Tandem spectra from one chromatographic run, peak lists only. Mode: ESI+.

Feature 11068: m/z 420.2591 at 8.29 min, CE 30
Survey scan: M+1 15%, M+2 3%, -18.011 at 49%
| m/z | I [%] |
| ---: | ---: |
| 59.0604 | 96 |
| 67.8850 | 86 |
| 99.0433 | 100 |
| 118.1037 | 83 |
| 414.6686 | 91 |

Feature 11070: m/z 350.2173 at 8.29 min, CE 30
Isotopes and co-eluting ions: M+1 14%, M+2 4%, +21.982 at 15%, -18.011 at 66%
| m/z | I [%] |
| ---: | ---: |
| 63.0596 | 73 |
| 91.8586 | 80 |
| 128.9936 | 96 |
| 200.9343 | 100 |
| 291.1381 | 78 |

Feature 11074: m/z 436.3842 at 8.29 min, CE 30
| m/z | I [%] |
| ---: | ---: |
| 71.0855 | 14 |
| 149.0233 | 100 |
| 167.0342 | 15 |
| 259.9014 | 11 |
| 436.3852 | 12 |

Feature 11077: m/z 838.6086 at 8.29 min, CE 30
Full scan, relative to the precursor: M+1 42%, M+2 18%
| m/z | I [%] |
| ---: | ---: |
| 184.0732 | 100 |

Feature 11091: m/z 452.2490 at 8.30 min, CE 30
| m/z | I [%] |
| ---: | ---: |
| 89.0598 | 100 |
| 122.0690 | 89 |
| 133.0857 | 100 |
| 307.0574 | 77 |
| 431.2446 | 74 |

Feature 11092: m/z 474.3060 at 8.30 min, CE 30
| m/z | I [%] |
| ---: | ---: |
| 59.0603 | 100 |
| 74.0966 | 65 |
| 88.1120 | 93 |
| 269.7555 | 57 |

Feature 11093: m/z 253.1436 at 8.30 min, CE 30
| m/z | I [%] |
| ---: | ---: |
| 91.2863 | 95 |
| 123.0799 | 100 |
| 237.9688 | 96 |

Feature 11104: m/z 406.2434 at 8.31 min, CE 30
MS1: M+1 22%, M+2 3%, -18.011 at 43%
| m/z | I [%] |
| ---: | ---: |
| 60.0811 | 74 |
| 88.1121 | 100 |
| 164.8835 | 72 |
| 169.0348 | 72 |
| 236.2856 | 70 |

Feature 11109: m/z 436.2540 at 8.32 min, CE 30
| m/z | I [%] |
| ---: | ---: |
| 57.0700 | 13 |
| 79.1058 | 10 |
| 104.8782 | 13 |
| 149.0233 | 100 |
| 206.1872 | 12 |
| 423.4495 | 13 |

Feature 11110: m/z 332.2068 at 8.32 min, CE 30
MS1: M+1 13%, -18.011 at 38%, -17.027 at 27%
| m/z | I [%] |
| ---: | ---: |
| 65.4188 | 82 |
| 88.1119 | 96 |
| 98.8874 | 93 |
| 105.8390 | 100 |
| 128.3755 | 77 |
| 264.9548 | 83 |

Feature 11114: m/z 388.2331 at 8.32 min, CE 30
| m/z | I [%] |
| ---: | ---: |
| 58.5978 | 23 |
| 77.3362 | 21 |
| 80.0733 | 25 |
| 88.1119 | 100 |
| 225.3622 | 21 |
| 269.1206 | 23 |

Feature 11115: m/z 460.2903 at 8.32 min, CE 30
| m/z | I [%] |
| ---: | ---: |
| 88.1119 | 96 |
| 99.8787 | 49 |
| 119.0852 | 88 |
| 135.0804 | 49 |
| 157.0583 | 46 |
| 159.0647 | 100 |
| 231.2531 | 39 |
| 383.3168 | 56 |

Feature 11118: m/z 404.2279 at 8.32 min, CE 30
| m/z | I [%] |
| ---: | ---: |
| 60.0811 | 37 |
| 81.8705 | 32 |
| 88.1119 | 100 |
| 99.0437 | 37 |
| 192.9805 | 33 |
| 271.2305 | 37 |
| 357.2502 | 38 |

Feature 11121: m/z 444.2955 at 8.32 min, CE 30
| m/z | I [%] |
| ---: | ---: |
| 88.1119 | 100 |
| 120.9475 | 67 |
| 122.8834 | 56 |
| 259.0262 | 62 |
| 374.1049 | 64 |

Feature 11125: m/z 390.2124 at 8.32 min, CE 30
| m/z | I [%] |
| ---: | ---: |
| 88.1121 | 17 |
| 91.8685 | 10 |
| 149.0229 | 100 |
| 167.0341 | 11 |
| 185.9709 | 10 |
| 234.9868 | 10 |

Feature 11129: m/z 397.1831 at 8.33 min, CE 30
| m/z | I [%] |
| ---: | ---: |
| 88.8176 | 100 |
| 104.2320 | 88 |
| 113.0591 | 77 |
| 173.0869 | 89 |
| 191.3280 | 90 |
| 197.6006 | 81 |

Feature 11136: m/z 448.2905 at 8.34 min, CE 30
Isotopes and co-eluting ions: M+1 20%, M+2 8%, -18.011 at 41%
| m/z | I [%] |
| ---: | ---: |
| 59.0604 | 27 |
| 88.1118 | 100 |
| 97.0646 | 58 |
| 408.9529 | 26 |

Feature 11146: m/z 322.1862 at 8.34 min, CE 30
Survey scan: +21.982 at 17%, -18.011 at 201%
| m/z | I [%] |
| ---: | ---: |
| 50.8826 | 94 |
| 55.5572 | 100 |
| 58.7198 | 84 |

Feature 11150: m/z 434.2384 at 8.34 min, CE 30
| m/z | I [%] |
| ---: | ---: |
| 54.9556 | 67 |
| 59.0606 | 92 |
| 88.1123 | 100 |
| 218.9412 | 90 |
| 219.0510 | 64 |
| 303.6681 | 75 |

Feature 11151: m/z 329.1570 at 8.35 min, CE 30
| m/z | I [%] |
| ---: | ---: |
| 63.8863 | 100 |
| 121.0800 | 78 |
| 180.1780 | 77 |
| 207.8958 | 86 |

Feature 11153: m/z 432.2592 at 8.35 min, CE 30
| m/z | I [%] |
| ---: | ---: |
| 56.1593 | 26 |
| 88.1121 | 100 |
| 106.5988 | 29 |
| 149.1815 | 29 |
| 408.5339 | 23 |

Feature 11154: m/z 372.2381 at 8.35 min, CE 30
| m/z | I [%] |
| ---: | ---: |
| 88.1120 | 100 |
| 88.5820 | 33 |
| 175.0602 | 32 |
| 193.7184 | 38 |
| 205.3436 | 34 |
| 219.9133 | 35 |

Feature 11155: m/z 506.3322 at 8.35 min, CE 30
| m/z | I [%] |
| ---: | ---: |
| 56.4115 | 32 |
| 60.8342 | 34 |
| 88.1121 | 100 |
| 114.5930 | 35 |
| 121.5536 | 31 |
| 121.6341 | 33 |

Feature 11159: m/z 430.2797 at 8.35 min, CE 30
| m/z | I [%] |
| ---: | ---: |
| 51.2267 | 49 |
| 52.2231 | 54 |
| 59.4394 | 50 |
| 69.1684 | 46 |
| 88.1120 | 100 |
| 88.5909 | 48 |
| 89.6667 | 48 |
| 94.2290 | 55 |
| 153.8277 | 63 |
| 226.4120 | 52 |
| 343.4555 | 49 |

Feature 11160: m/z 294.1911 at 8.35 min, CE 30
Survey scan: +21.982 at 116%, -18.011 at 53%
| m/z | I [%] |
| ---: | ---: |
| 127.0965 | 100 |

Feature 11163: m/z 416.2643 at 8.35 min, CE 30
| m/z | I [%] |
| ---: | ---: |
| 56.9765 | 51 |
| 79.9019 | 59 |
| 88.1117 | 100 |
| 90.9710 | 53 |
| 402.8927 | 51 |

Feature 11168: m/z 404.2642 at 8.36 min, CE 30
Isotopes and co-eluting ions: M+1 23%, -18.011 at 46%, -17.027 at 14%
| m/z | I [%] |
| ---: | ---: |
| 55.7769 | 64 |
| 66.9604 | 73 |
| 88.1119 | 98 |
| 119.1944 | 65 |
| 208.6493 | 69 |
| 327.1473 | 100 |

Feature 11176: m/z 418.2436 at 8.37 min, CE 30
| m/z | I [%] |
| ---: | ---: |
| 59.7403 | 59 |
| 102.1272 | 100 |
| 106.1087 | 62 |
| 124.3507 | 67 |
| 125.5238 | 65 |
| 236.4677 | 70 |
| 297.7066 | 58 |
| 327.4502 | 67 |

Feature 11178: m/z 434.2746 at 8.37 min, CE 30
| m/z | I [%] |
| ---: | ---: |
| 140.1646 | 86 |
| 170.0320 | 100 |
| 342.0235 | 78 |
| 397.7586 | 86 |

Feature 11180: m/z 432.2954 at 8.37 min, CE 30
| m/z | I [%] |
| ---: | ---: |
| 61.8575 | 29 |
| 70.7486 | 24 |
| 88.1121 | 100 |
| 166.9615 | 25 |
| 271.8759 | 24 |

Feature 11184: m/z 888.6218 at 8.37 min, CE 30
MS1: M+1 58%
| m/z | I [%] |
| ---: | ---: |
| 184.0731 | 100 |

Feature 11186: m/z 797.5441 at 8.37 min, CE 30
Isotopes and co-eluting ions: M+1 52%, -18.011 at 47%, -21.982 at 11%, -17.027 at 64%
| m/z | I [%] |
| ---: | ---: |
| 184.0724 | 100 |
| 384.1377 | 14 |

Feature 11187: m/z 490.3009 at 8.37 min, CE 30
| m/z | I [%] |
| ---: | ---: |
| 79.0014 | 56 |
| 88.1121 | 100 |
| 134.9634 | 48 |
| 330.1629 | 52 |

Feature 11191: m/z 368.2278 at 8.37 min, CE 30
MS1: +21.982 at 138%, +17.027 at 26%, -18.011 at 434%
| m/z | I [%] |
| ---: | ---: |
| 57.6347 | 87 |
| 58.1526 | 86 |
| 71.8901 | 86 |
| 72.4875 | 88 |
| 92.0337 | 94 |
| 105.2833 | 100 |
| 124.7575 | 96 |
| 236.4044 | 94 |

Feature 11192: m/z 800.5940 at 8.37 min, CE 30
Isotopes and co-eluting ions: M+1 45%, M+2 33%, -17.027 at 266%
| m/z | I [%] |
| ---: | ---: |
| 184.0732 | 100 |
| 211.0287 | 4 |
| 291.7471 | 5 |
| 409.8150 | 4 |
| 578.2347 | 5 |
| 605.4042 | 5 |

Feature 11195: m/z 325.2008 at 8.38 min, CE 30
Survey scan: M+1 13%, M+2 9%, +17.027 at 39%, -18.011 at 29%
| m/z | I [%] |
| ---: | ---: |
| 61.9246 | 74 |
| 123.0803 | 100 |
| 148.0592 | 85 |
| 161.8400 | 96 |
| 168.0471 | 74 |

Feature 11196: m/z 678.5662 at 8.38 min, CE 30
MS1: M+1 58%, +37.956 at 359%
| m/z | I [%] |
| ---: | ---: |
| 153.1514 | 10 |
| 163.9323 | 11 |
| 184.0732 | 83 |
| 355.2632 | 100 |
| 549.3158 | 17 |
| 605.3720 | 19 |

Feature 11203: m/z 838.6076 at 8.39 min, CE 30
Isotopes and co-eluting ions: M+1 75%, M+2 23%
| m/z | I [%] |
| ---: | ---: |
| 184.0732 | 100 |

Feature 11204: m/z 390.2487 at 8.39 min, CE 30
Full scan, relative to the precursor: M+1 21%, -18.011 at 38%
| m/z | I [%] |
| ---: | ---: |
| 62.9635 | 10 |
| 88.1122 | 15 |
| 125.0971 | 12 |
| 141.0841 | 12 |
| 149.0229 | 100 |
| 167.0339 | 18 |
| 355.0254 | 12 |

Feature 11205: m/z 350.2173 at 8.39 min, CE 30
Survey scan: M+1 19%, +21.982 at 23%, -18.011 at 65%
| m/z | I [%] |
| ---: | ---: |
| 50.5160 | 91 |
| 82.0091 | 100 |
| 112.9425 | 90 |
| 322.8064 | 93 |

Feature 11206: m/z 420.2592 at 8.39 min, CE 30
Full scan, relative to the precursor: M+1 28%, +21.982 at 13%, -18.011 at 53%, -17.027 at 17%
| m/z | I [%] |
| ---: | ---: |
| 76.8340 | 72 |
| 89.6283 | 82 |
| 160.7256 | 100 |
| 212.5975 | 73 |

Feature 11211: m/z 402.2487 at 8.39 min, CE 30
| m/z | I [%] |
| ---: | ---: |
| 88.1119 | 100 |
| 97.1152 | 37 |
| 102.1282 | 46 |
| 220.2750 | 36 |
| 272.0095 | 42 |
| 281.0852 | 46 |
| 334.1526 | 37 |

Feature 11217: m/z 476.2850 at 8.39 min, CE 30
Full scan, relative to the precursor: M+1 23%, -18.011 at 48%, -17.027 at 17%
| m/z | I [%] |
| ---: | ---: |
| 66.0522 | 83 |
| 90.0787 | 86 |
| 116.9161 | 77 |
| 135.1042 | 100 |

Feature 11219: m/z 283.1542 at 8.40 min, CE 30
| m/z | I [%] |
| ---: | ---: |
| 64.6357 | 85 |
| 117.4703 | 100 |
| 170.6555 | 90 |

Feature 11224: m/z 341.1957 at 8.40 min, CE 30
| m/z | I [%] |
| ---: | ---: |
| 97.6968 | 90 |
| 105.5309 | 90 |
| 148.6512 | 93 |
| 235.3651 | 85 |
| 299.0249 | 100 |

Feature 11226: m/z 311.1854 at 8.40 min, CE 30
| m/z | I [%] |
| ---: | ---: |
| 70.9262 | 91 |
| 189.0114 | 80 |
| 293.2451 | 100 |

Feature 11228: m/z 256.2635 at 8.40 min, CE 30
| m/z | I [%] |
| ---: | ---: |
| 52.6990 | 20 |
| 53.2393 | 16 |
| 56.8433 | 16 |
| 111.0442 | 25 |
| 203.4238 | 16 |
| 256.2640 | 100 |

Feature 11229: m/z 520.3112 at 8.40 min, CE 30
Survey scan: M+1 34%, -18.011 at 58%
| m/z | I [%] |
| ---: | ---: |
| 55.8782 | 97 |
| 108.3624 | 100 |
| 247.5193 | 95 |

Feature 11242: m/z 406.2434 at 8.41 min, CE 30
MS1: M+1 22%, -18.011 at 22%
| m/z | I [%] |
| ---: | ---: |
| 80.9456 | 63 |
| 88.1122 | 100 |
| 102.8845 | 76 |
| 104.9164 | 63 |
| 119.9544 | 60 |
| 122.8820 | 63 |

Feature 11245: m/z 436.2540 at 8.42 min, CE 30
| m/z | I [%] |
| ---: | ---: |
| 68.6076 | 32 |
| 69.8591 | 31 |
| 78.6273 | 35 |
| 85.3664 | 35 |
| 149.0232 | 100 |
| 218.5302 | 43 |
| 300.5733 | 36 |

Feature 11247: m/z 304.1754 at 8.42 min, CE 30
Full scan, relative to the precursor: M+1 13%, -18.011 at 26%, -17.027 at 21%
| m/z | I [%] |
| ---: | ---: |
| 53.4981 | 97 |
| 64.6420 | 94 |
| 106.7435 | 93 |
| 117.0193 | 100 |

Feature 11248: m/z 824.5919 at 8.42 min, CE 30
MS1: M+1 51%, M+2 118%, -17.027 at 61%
| m/z | I [%] |
| ---: | ---: |
| 184.0732 | 100 |

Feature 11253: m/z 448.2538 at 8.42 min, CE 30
| m/z | I [%] |
| ---: | ---: |
| 88.1119 | 75 |
| 139.0422 | 38 |
| 149.0238 | 100 |
| 246.8510 | 31 |
| 283.0354 | 39 |
| 297.7606 | 34 |
| 368.9795 | 33 |

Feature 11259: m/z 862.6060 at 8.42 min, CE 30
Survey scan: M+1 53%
| m/z | I [%] |
| ---: | ---: |
| 92.3784 | 17 |
| 156.7541 | 16 |
| 184.0729 | 100 |

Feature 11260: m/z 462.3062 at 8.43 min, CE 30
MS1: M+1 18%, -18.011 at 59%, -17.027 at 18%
| m/z | I [%] |
| ---: | ---: |
| 93.0410 | 81 |
| 113.2116 | 100 |
| 149.3675 | 85 |
| 152.5231 | 82 |

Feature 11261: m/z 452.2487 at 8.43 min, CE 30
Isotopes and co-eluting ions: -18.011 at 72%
| m/z | I [%] |
| ---: | ---: |
| 68.8337 | 87 |
| 69.2875 | 92 |
| 88.0412 | 75 |
| 89.0598 | 100 |
| 93.5908 | 77 |
| 115.3793 | 87 |
| 155.2097 | 93 |
| 232.8327 | 83 |

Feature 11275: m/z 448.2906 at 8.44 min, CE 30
| m/z | I [%] |
| ---: | ---: |
| 70.9707 | 34 |
| 88.1121 | 100 |
| 132.9625 | 33 |
| 149.0233 | 75 |
| 160.0299 | 33 |
| 167.9245 | 33 |
| 174.7961 | 39 |

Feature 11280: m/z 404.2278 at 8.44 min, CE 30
| m/z | I [%] |
| ---: | ---: |
| 88.1123 | 100 |
| 205.0494 | 71 |
| 321.2447 | 66 |
| 332.0639 | 68 |

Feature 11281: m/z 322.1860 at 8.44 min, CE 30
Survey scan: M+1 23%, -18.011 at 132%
| m/z | I [%] |
| ---: | ---: |
| 69.4545 | 69 |
| 73.2161 | 70 |
| 79.7333 | 100 |
| 79.8449 | 69 |
| 84.5171 | 71 |
| 107.6416 | 79 |
| 199.6432 | 76 |
| 212.2982 | 87 |

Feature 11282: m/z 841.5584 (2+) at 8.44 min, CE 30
| m/z | I [%] |
| ---: | ---: |
| 184.0730 | 100 |
| 525.3206 | 4 |
| 528.3460 | 11 |
| 612.9453 | 4 |
| 658.4852 | 6 |
| 669.4897 | 19 |
| 670.4898 | 7 |
| 782.4866 | 5 |
| 794.4905 | 5 |
| 830.5751 | 5 |
| 852.5483 | 10 |
| 1225.9100 | 4 |
| 1486.7188 | 5 |

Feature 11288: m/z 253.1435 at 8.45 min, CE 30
| m/z | I [%] |
| ---: | ---: |
| 123.0802 | 78 |
| 130.8389 | 80 |
| 151.1116 | 100 |
| 160.0373 | 90 |
| 160.0545 | 97 |

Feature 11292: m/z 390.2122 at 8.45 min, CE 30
| m/z | I [%] |
| ---: | ---: |
| 149.0227 | 100 |
| 163.0661 | 14 |
| 215.2740 | 15 |
| 230.8619 | 14 |
| 259.8878 | 13 |
| 294.3054 | 13 |

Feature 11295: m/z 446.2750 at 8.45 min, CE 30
| m/z | I [%] |
| ---: | ---: |
| 66.6928 | 40 |
| 76.8967 | 44 |
| 82.3735 | 36 |
| 85.7964 | 42 |
| 88.1121 | 100 |
| 89.4810 | 46 |
| 95.3096 | 38 |
| 209.2537 | 43 |

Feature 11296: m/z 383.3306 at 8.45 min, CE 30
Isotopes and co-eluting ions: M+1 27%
| m/z | I [%] |
| ---: | ---: |
| 51.7228 | 26 |
| 54.0676 | 29 |
| 55.7015 | 23 |
| 73.4473 | 24 |
| 94.1506 | 24 |
| 209.6564 | 27 |
| 250.7288 | 28 |
| 282.4527 | 31 |
| 383.3314 | 100 |

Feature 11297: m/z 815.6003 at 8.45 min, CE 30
| m/z | I [%] |
| ---: | ---: |
| 86.0961 | 10 |
| 146.9816 | 26 |
| 184.0731 | 100 |
| 185.0775 | 8 |
| 610.4921 | 4 |
| 631.4716 | 4 |
| 632.4709 | 26 |
| 756.4659 | 7 |

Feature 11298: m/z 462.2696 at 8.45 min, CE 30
| m/z | I [%] |
| ---: | ---: |
| 54.0566 | 100 |
| 55.0888 | 83 |
| 85.9358 | 80 |
| 98.1749 | 75 |
| 144.4479 | 78 |
| 146.5651 | 76 |

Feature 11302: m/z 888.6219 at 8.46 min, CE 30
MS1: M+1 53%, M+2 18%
| m/z | I [%] |
| ---: | ---: |
| 184.0731 | 100 |
| 830.5696 | 4 |

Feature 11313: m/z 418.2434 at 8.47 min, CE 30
| m/z | I [%] |
| ---: | ---: |
| 52.0507 | 94 |
| 57.7694 | 92 |
| 73.4739 | 91 |
| 98.7309 | 96 |
| 106.5156 | 100 |
| 182.5414 | 89 |
| 249.0966 | 94 |
| 302.3390 | 93 |

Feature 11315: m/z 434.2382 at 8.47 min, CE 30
| m/z | I [%] |
| ---: | ---: |
| 54.3889 | 74 |
| 61.1499 | 76 |
| 68.9176 | 77 |
| 88.1120 | 100 |
| 88.8661 | 82 |
| 94.4331 | 85 |
| 176.2470 | 97 |
| 180.3258 | 82 |

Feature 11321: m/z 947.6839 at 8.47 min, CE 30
| m/z | I [%] |
| ---: | ---: |
| 184.0735 | 100 |
| 300.0132 | 8 |
| 301.0144 | 8 |
| 524.3167 | 5 |

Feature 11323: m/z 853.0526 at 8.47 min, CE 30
| m/z | I [%] |
| ---: | ---: |
| 146.9817 | 77 |
| 363.2902 | 4 |
| 647.5022 | 8 |
| 648.5100 | 4 |
| 669.4852 | 100 |
| 670.4885 | 51 |
| 793.4771 | 21 |
| 794.4801 | 12 |

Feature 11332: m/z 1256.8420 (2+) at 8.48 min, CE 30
| m/z | I [%] |
| ---: | ---: |
| 184.0733 | 100 |
| 199.4919 | 8 |
| 528.3497 | 14 |
| 669.4867 | 32 |
| 670.4968 | 10 |
| 729.0085 | 8 |
| 793.4847 | 15 |
| 827.6242 | 8 |
| 830.5680 | 12 |
| 852.5524 | 17 |
| 853.5553 | 17 |
| 1408.2845 | 8 |
| 1479.4513 | 8 |
| 1481.4191 | 9 |

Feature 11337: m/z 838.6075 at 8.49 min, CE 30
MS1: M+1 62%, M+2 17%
| m/z | I [%] |
| ---: | ---: |
| 184.0732 | 100 |

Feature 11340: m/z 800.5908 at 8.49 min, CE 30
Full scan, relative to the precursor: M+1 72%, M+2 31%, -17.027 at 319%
| m/z | I [%] |
| ---: | ---: |
| 83.9898 | 5 |
| 84.1119 | 5 |
| 105.0040 | 5 |
| 184.0732 | 100 |
| 382.4586 | 6 |

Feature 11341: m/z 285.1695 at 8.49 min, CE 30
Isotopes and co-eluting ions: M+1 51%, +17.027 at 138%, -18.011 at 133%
| m/z | I [%] |
| ---: | ---: |
| 70.4253 | 93 |
| 86.6137 | 91 |
| 94.9516 | 99 |
| 123.8906 | 89 |
| 232.3509 | 100 |

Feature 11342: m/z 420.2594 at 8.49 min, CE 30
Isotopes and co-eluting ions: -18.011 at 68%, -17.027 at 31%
| m/z | I [%] |
| ---: | ---: |
| 116.6886 | 84 |
| 128.1940 | 75 |
| 133.6549 | 93 |
| 207.8231 | 91 |
| 353.5613 | 80 |
| 403.1042 | 100 |

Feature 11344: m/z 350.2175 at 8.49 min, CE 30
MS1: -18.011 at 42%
| m/z | I [%] |
| ---: | ---: |
| 55.5143 | 94 |
| 59.5273 | 95 |
| 105.9867 | 96 |
| 131.0027 | 91 |
| 213.2605 | 100 |
| 232.4824 | 91 |

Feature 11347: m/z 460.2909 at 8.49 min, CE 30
| m/z | I [%] |
| ---: | ---: |
| 156.8435 | 61 |
| 159.0651 | 100 |
| 196.8616 | 62 |
| 379.4104 | 57 |
| 383.3152 | 95 |

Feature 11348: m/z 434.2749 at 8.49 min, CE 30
| m/z | I [%] |
| ---: | ---: |
| 53.0332 | 88 |
| 60.5686 | 78 |
| 72.4166 | 93 |
| 74.3928 | 80 |
| 78.2046 | 82 |
| 88.1115 | 100 |
| 100.0621 | 82 |
| 260.3665 | 84 |
| 386.6468 | 88 |

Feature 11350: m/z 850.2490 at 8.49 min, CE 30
| m/z | I [%] |
| ---: | ---: |
| 180.0823 | 4 |
| 184.0732 | 100 |
| 281.0490 | 5 |
| 285.0115 | 4 |
| 335.1089 | 5 |
| 355.0725 | 14 |
| 482.9639 | 5 |
| 524.3132 | 9 |
| 528.3452 | 7 |
| 561.6274 | 4 |
| 792.5654 | 8 |

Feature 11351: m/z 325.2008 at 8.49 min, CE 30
| m/z | I [%] |
| ---: | ---: |
| 66.4309 | 89 |
| 114.8200 | 100 |
| 149.0601 | 95 |
| 263.6669 | 97 |

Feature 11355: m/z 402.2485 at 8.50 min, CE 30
| m/z | I [%] |
| ---: | ---: |
| 88.1119 | 100 |
| 155.0880 | 68 |
| 200.0303 | 74 |
| 258.0347 | 78 |
| 265.7589 | 83 |
| 329.2217 | 69 |

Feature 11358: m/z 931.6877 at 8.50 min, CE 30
| m/z | I [%] |
| ---: | ---: |
| 104.5218 | 43 |
| 119.2085 | 46 |
| 184.0732 | 100 |
| 206.8731 | 43 |
| 381.6040 | 46 |

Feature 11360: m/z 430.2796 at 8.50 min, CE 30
| m/z | I [%] |
| ---: | ---: |
| 88.1113 | 100 |
| 119.8550 | 78 |
| 122.8986 | 75 |
| 126.8754 | 80 |
| 174.0482 | 72 |

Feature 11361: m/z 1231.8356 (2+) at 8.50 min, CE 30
| m/z | I [%] |
| ---: | ---: |
| 184.0730 | 100 |
| 207.3030 | 9 |
| 669.4799 | 16 |
| 852.5448 | 15 |
| 1019.2786 | 10 |

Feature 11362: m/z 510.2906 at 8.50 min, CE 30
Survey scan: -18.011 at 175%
| m/z | I [%] |
| ---: | ---: |
| 97.2299 | 100 |
| 152.1127 | 95 |
| 166.2498 | 92 |
| 350.2403 | 99 |

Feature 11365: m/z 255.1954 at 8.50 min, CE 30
| m/z | I [%] |
| ---: | ---: |
| 52.2218 | 85 |
| 52.7484 | 88 |
| 57.5563 | 100 |
| 175.9232 | 75 |
| 239.5408 | 75 |

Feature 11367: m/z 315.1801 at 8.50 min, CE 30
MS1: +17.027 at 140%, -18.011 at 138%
| m/z | I [%] |
| ---: | ---: |
| 98.0093 | 96 |
| 283.9513 | 100 |

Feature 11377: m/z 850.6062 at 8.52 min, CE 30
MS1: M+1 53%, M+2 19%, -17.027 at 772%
| m/z | I [%] |
| ---: | ---: |
| 184.0732 | 100 |
| 285.0086 | 6 |
| 299.0627 | 6 |
| 355.0693 | 16 |
| 528.3454 | 5 |
| 792.5591 | 5 |

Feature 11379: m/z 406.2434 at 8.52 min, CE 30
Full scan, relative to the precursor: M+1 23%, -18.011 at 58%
| m/z | I [%] |
| ---: | ---: |
| 61.5624 | 100 |
| 88.1117 | 85 |
| 133.8450 | 80 |
| 149.1371 | 78 |

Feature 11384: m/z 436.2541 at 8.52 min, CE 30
| m/z | I [%] |
| ---: | ---: |
| 50.4152 | 51 |
| 55.7835 | 58 |
| 92.0607 | 53 |
| 99.1619 | 57 |
| 149.0242 | 100 |

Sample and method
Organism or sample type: Caenorhabditis elegans
Instrument: Thermo Orbitrap ID-X Tribrid
Study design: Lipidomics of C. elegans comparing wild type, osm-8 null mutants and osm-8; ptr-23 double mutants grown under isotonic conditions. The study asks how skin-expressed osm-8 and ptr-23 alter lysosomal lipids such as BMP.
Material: whole worms (day 1 adults)
Medium: NGM plates with OP50, 51 mM NaCl
Method: positive mode lipidomics, C18
Time: day 1 adult
Genotype: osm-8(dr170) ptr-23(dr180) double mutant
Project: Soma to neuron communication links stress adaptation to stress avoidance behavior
